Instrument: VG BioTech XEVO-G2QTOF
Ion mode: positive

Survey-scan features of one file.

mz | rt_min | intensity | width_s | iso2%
122.924 | 0.82 | 4.3e2 | 2 | -
82.029 | 1.36 | 1.6e2 | 7 | -
133.050 | 3.80 | 1.8e2 | 4 | -
171.080 | 4.63 | 1.0e2 | 8 | -
133.098 | 4.82 | 2.2e1 | 10 | -
169.085 | 5.32 | 1.3e3 | 4 | -
169.085 | 5.48 | 1.1e3 | 8 | -
123.078 | 5.52 | 4.0e1 | 5 | -
451.249 | 5.83 | 1.6e2 | 8 | -
381.141 | 5.83 | 1.5e2 | 5 | -
1072.511 | 5.83 | 1.1e2 | 4 | -
169.085 | 5.84 | 1.0e3 | 6 | -
469.262 | 5.84 | 5.0e2 | 4 | -
568.217 | 5.84 | 2.7e2 | 5 | -
488.278 | 5.84 | 2.2e2 | 5 | -
452.251 | 5.84 | 1.0e2 | 5 | -
433.230 | 5.85 | 1.2e2 | 5 | -
470.283 | 5.85 | 4.6e1 | 8 | -
1072.478 | 5.87 | 9.6e1 | 4 | -
1089.506 | 5.89 | 3.9e2 | 4 | -
265.159 | 6.93 | 3.4e2 | 4 | -
593.279 | 11.18 | 3.1e3 | 4 | -
594.281 | 11.18 | 2.7e3 | 3 | -
525.221 | 12.29 | 1.0e2 | 10 | -
